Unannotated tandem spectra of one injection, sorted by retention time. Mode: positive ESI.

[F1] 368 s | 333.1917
# Ion m/z	Height
110.0357	35
123.0373	31
134.0674	34
149.0225	24
151.0744	24
165.0876	58
195.0980	24
205.1182	113
206.1257	49
207.1016	34
208.1004	23
209.1127	49
219.1411	25
245.1583	36
245.2194	30
246.1593	999
247.1619	126
259.1662	30
263.1606	37
275.1593	24
276.1682	37
278.1472	65
279.1452	30
287.1614	267
288.1645	80
315.1901	31
316.2026	26
331.2238	65

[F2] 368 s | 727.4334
# Ion m/z	Height
144.0900	662
179.1057	452
193.1321	484
199.0203	452
200.1196	463
243.0924	505
247.0898	526
253.9979	431
287.1609	505
289.1643	452
301.0544	484
333.1959	999
334.2031	442
343.1945	484
367.2274	463
375.2136	442
413.2961	652
433.1600	452
433.2180	725
451.2890	505
453.2190	442
487.2640	505
507.2871	452
617.3210	610
678.8560	463
689.1774	473
702.2112	463
725.4578	536

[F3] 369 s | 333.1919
# Ion m/z	Height
108.0911	60
110.0385	62
133.0624	127
147.1159	64
183.1448	64
205.1199	113
206.0915	62
206.1274	365
207.1301	106
217.1232	85
221.1137	85
232.1382	92
235.1275	74
245.1498	129
246.1596	661
247.1309	90
247.1630	89
261.1557	69
263.1692	83
278.1528	79
286.1536	93
287.1616	999
288.1650	311
315.1974	173
316.2008	91
330.2420	84
331.1878	104
331.2226	365

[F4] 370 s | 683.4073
# Ion m/z	Height
175.1145	561
209.1555	561
211.1114	561
219.0293	512
219.1796	646
247.2026	549
302.1433	524
334.2286	646
338.2355	622
341.2141	597
345.2425	999
351.2493	549
361.2378	536
362.1947	512
362.2364	512
367.2077	573
373.6695	768
405.2682	524
411.1548	561
434.8104	512
443.2001	524
485.1623	536
576.2024	536
597.3295	841
598.3579	549
648.1567	743
663.3332	536
681.2654	658

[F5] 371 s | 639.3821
# Ion m/z	Height
155.0755	301
191.0715	427
195.0256	266
233.1184	236
234.1649	276
247.1322	271
264.0580	236
274.1983	382
287.1606	351
301.1386	522
302.1481	291
303.1617	261
304.1736	271
331.1887	361
331.2231	397
333.1997	999
359.2084	422
361.2328	517
362.2334	522
363.2144	417
363.2489	628
364.2148	251
481.2246	261
553.2935	321
554.3003	281
618.7209	261
619.4241	367
637.7808	261

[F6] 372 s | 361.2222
# Ion m/z	Height
93.0699	127
106.9703	124
111.1183	142
122.0575	124
123.0799	136
134.1065	167
191.0673	669
192.0706	199
195.1049	156
199.0764	120
226.9566	124
227.1388	131
232.1438	253
235.1304	405
235.1648	163
245.1726	149
247.1660	122
257.1139	203
274.1887	452
286.3107	206
301.1423	999
302.1469	151
315.1907	418
325.2173	181
341.1328	163
341.2021	217
343.2199	233
359.2185	793

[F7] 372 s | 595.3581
# Ion m/z	Height
125.0995	405
141.0294	405
152.0445	468
186.0975	477
195.1396	333
227.1347	333
241.9920	342
245.0728	378
254.1563	441
291.1473	396
301.1164	414
301.1433	468
315.1923	999
316.1953	720
317.1161	414
317.2032	387
318.2193	333
333.2073	369
359.2234	459
393.1520	360
457.1973	378
469.2374	459
478.2212	369
509.2860	522
541.3648	441
555.3972	450
558.5769	342
592.4424	396

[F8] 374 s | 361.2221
# Ion m/z	Height
90.9927	122
119.0530	139
133.0659	168
135.0786	150
174.0624	122
191.0735	226
193.1331	133
196.1389	187
226.1909	133
232.1420	483
233.1457	181
234.1575	433
235.1662	124
245.1134	176
257.1146	220
266.1480	161
273.1465	298
274.1891	252
275.1617	470
290.2176	122
301.1384	261
312.1880	126
315.1887	416
320.2547	174
341.1996	292
343.2215	185
359.1254	152
359.2212	999

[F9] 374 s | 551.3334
# Ion m/z	Height
93.0699	526
121.0658	513
142.0628	810
156.0783	500
200.1139	513
239.0906	594
239.1373	567
265.1814	526
276.2155	756
279.1405	513
286.3116	594
301.1510	526
314.0792	634
331.0921	567
333.2139	621
343.2386	540
345.2214	756
349.1782	594
372.1972	594
420.2475	567
425.2161	999
479.2707	702
483.8344	621
486.1398	513
500.3585	810
503.2607	567
518.8177	553
549.2281	540

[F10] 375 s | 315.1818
# Ion m/z	Height
95.0832	511
109.0968	522
139.1097	466
145.1001	455
155.1080	466
155.1398	444
163.1532	555
171.1153	422
180.9534	488
181.0819	500
183.1350	422
184.0398	577
195.0978	455
201.0863	655
245.1663	422
253.1420	444
257.1060	622
259.1684	555
278.7947	411
281.1824	500
283.6909	488
285.1139	488
286.1398	655
292.1805	455
295.1818	455
296.3078	411
313.1301	855
313.2126	999

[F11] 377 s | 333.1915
# Ion m/z	Height
95.0541	40
121.0252	36
165.1114	41
166.1051	37
173.0932	55
176.1534	38
177.1228	53
181.1551	57
187.1548	38
195.0997	55
206.0876	54
206.1255	88
207.0995	898
207.1286	54
208.1061	125
209.1034	73
233.1184	39
235.1308	79
247.1305	558
248.1299	137
249.1356	35
275.1977	79
287.1627	45
287.1911	57
289.1474	46
295.1818	38
307.1584	65
331.2244	999

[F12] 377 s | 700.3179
# Ion m/z	Height
147.0747	436
193.9903	509
251.1827	463
290.1566	454
311.1399	699
323.1266	472
335.2125	509
347.1803	536
363.2614	490
377.2025	672
385.2382	681
386.1124	463
392.2646	454
423.2367	862
441.2415	826
442.2657	490
457.1548	527
507.2881	445
549.2420	490
553.2755	908
570.2501	599
575.2610	481
588.2534	844
588.3563	463
616.2519	799
628.3411	536
664.3644	999
683.3483	644

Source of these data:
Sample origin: Cyanobacteria
Instrument: maXis
Preparation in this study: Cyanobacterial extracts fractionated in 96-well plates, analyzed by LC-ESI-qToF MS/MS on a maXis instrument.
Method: LC-ESI-qToF MS/MS, maXis
Data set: Cyanobacteria
